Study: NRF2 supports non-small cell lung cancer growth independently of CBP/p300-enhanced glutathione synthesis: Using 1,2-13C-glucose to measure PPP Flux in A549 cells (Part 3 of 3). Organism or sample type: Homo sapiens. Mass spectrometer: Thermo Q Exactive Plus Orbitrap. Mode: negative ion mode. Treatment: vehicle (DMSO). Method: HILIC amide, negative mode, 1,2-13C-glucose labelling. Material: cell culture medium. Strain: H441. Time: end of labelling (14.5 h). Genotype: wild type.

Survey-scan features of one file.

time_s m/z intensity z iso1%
429 116.933 3.7e5 - -
430 154.992 1.4e5 - -
430 116.923 1.4e5 - -
430 61.971 2.1e5 - -
430 116.886 1.6e5 - -
430 172.949 1.0e5 - -
431 60.019 2.1e5 - -
431 169.876 9.6e4 - -
431 201.076 8.0e4 - -
432 383.317 1.1e5 - -
432 173.031 1.0e5 - -
432 62.003 2.1e5 - -
432 60.031 1.5e5 - -
432 155.063 1.4e5 - -
432 60.019 2.0e5 - -
432 125.899 2.0e5 - -
432 61.989 1.2e5 - -
432 116.968 1.5e5 - -
433 172.949 9.6e4 - -
433 76.969 1.4e5 - -
433 384.390 9.5e4 - -
434 60.019 1.9e5 - -
434 142.019 2.8e5 - -
434 162.955 8.5e4 - -
435 116.933 3.3e5 - -
435 116.923 1.2e5 - -
435 125.899 1.7e5 - -
435 116.886 1.6e5 - -
435 169.876 8.7e4 - -
436 76.968 1.8e5 - -
436 137.939 1.1e6 - -
436 116.968 1.7e5 - -
436 173.031 1.2e5 - -
436 243.368 9.2e4 - -
437 155.063 1.3e5 - -
437 126.055 9.6e4 - -
437 125.899 1.9e5 - -
437 116.923 1.3e5 - -
437 383.317 1.3e5 - -
437 116.933 3.8e5 - -
438 154.938 1.3e5 - -
438 172.949 1.1e5 - -
438 172.883 1.0e5 - -
438 131.034 8.5e4 - -
439 125.899 1.7e5 - -
439 384.389 8.2e4 - -
439 137.939 1.1e6 - -
439 116.923 1.3e5 - -
439 323.080 9.1e4 - -
439 155.063 1.4e5 - -
440 76.969 1.4e5 - -
440 173.031 9.8e4 - -
440 61.019 1.6e5 - -
440 172.949 9.7e4 - -
440 96.968 7.9e5 - -
440 137.026 1.2e5 - -
440 184.009 8.9e4 - -
441 116.887 1.5e5 - -
441 154.940 1.2e5 - -
441 172.885 8.9e4 - -
441 116.968 1.7e5 - -
441 155.063 1.3e5 - -
441 173.030 1.1e5 - -
442 172.949 1.1e5 - -
442 169.876 9.2e4 - -
443 172.963 1.2e5 - -
443 154.938 1.4e5 - -
443 99.924 1.8e5 - -
443 116.886 1.6e5 - -
443 172.884 1.1e5 - -
444 76.969 1.7e5 - -
444 125.899 1.9e5 - -
444 116.929 2.8e5 - -
445 116.968 1.6e5 - -
445 155.063 1.3e5 - -
445 173.031 1.0e5 - -
445 116.933 4.0e5 - -
445 142.019 2.9e5 - -
445 137.026 9.9e4 - -
446 172.949 1.0e5 - -
446 116.923 1.4e5 - -
446 154.938 1.3e5 - -
446 172.883 1.1e5 - -
447 116.886 1.7e5 - -
447 116.933 3.9e5 - -
448 139.937 1.8e5 - -
448 173.031 9.9e4 - -
448 188.092 8.2e4 - -
449 115.039 4.7e5 - -
449 155.004 2.8e5 - -
449 137.939 1.1e6 - -
449 116.923 1.4e5 - -
449 377.731 1.0e5 - -
449 76.969 2.0e5 - -
449 116.887 1.6e5 - -
449 60.001 1.4e5 - -
449 172.885 9.4e4 - -
449 116.933 4.4e5 - -
449 99.924 2.0e5 - -
449 183.138 8.2e4 - -
450 116.968 1.7e5 - -
450 173.030 1.0e5 - -
450 125.899 2.0e5 - -
450 155.062 1.3e5 - -
451 123.901 5.2e5 - -
452 60.019 2.2e5 - -
452 116.886 1.7e5 - -
452 154.938 1.5e5 - -
452 172.949 1.1e5 - -
452 172.884 1.0e5 - -
453 125.899 2.0e5 - -
453 76.969 1.6e5 - -
453 116.933 4.5e5 - -
454 116.968 1.7e5 - -
454 155.063 1.3e5 - -
454 173.031 1.0e5 - -
454 288.040 8.5e4 - -
455 137.939 1.1e6 - -
455 116.933 3.8e5 - -
455 154.938 1.3e5 - -
455 125.899 1.5e5 - -
455 116.923 1.5e5 - -
455 383.066 8.4e4 - -
455 116.886 1.7e5 - -
455 172.883 1.0e5 - -
456 116.933 4.0e5 - -
457 377.731 8.9e4 - -
457 99.924 2.0e5 - -
458 172.949 9.8e4 - -
458 114.935 1.1e6 - -
458 173.030 1.0e5 - -
458 62.003 2.2e5 - -
458 243.033 1.4e5 - -
460 125.899 2.0e5 - -
460 76.969 1.6e5 - -
461 116.933 4.1e5 - -
461 116.968 1.7e5 - -
462 137.026 1.2e5 - -
462 137.939 1.2e6 - -
462 76.969 1.9e5 - -
462 173.030 1.1e5 - -
462 115.039 4.7e5 1 13
462 99.924 2.0e5 - -
462 381.009 8.1e4 - -
463 125.899 1.8e5 - -
463 154.938 1.3e5 - -
463 282.545 8.8e4 - -
463 116.933 4.4e5 - -
463 377.731 8.6e4 - -
464 155.063 1.3e5 - -
464 125.899 2.1e5 - -
464 169.876 9.3e4 - -
464 137.939 1.0e6 - -
465 76.968 1.5e5 - -
465 61.971 2.3e5 - -
465 116.923 1.5e5 - -
465 172.885 9.3e4 - -
466 154.940 1.2e5 - -
466 137.939 1.1e6 - -
466 60.019 2.1e5 - -
466 155.063 1.3e5 - -
467 125.899 1.9e5 - -
467 116.968 1.7e5 - -
467 173.031 1.0e5 - -
467 115.039 5.0e5 - -
467 116.933 4.3e5 - -
467 99.924 2.1e5 - -
468 116.923 1.5e5 - -
468 125.899 2.0e5 - -
468 365.556 8.3e4 - -
469 116.886 1.7e5 - -
469 172.884 1.0e5 - -
469 61.019 1.6e5 - -
470 116.933 4.5e5 - -
470 99.924 2.2e5 - -
470 125.899 2.1e5 - -
470 154.938 1.4e5 - -
471 76.969 1.6e5 - -
472 116.933 5.1e5 - -
472 155.063 1.3e5 - -
472 116.968 1.7e5 - -
472 173.030 1.0e5 - -
473 383.066 1.0e5 - -
473 226.950 8.5e4 - -
473 155.005 3.3e5 - -
473 142.019 2.3e5 - -
473 99.924 2.3e5 - -
473 154.938 1.5e5 - -
474 116.886 1.8e5 - -
474 76.969 1.8e5 - -
474 172.884 1.1e5 - -
474 116.923 1.6e5 - -
474 172.949 1.2e5 - -
474 114.935 1.0e6 - -
474 137.026 1.2e5 - -
474 377.397 1.6e5 - -
474 227.092 9.0e4 - -
475 123.901 5.9e5 - -
475 125.899 2.4e5 - -
475 169.876 1.2e5 - -
475 60.019 2.4e5 - -
475 60.001 1.6e5 - -
476 76.969 1.8e5 - -
477 62.003 2.2e5 - -
477 116.968 1.7e5 - -
477 60.031 1.5e5 - -
477 155.063 1.3e5 - -
477 116.933 5.5e5 - -
477 173.030 1.0e5 - -
478 142.019 2.8e5 - -
478 116.886 1.6e5 - -
478 60.019 2.0e5 - -
479 68.013 2.1e5 - -
479 142.019 2.4e5 - -
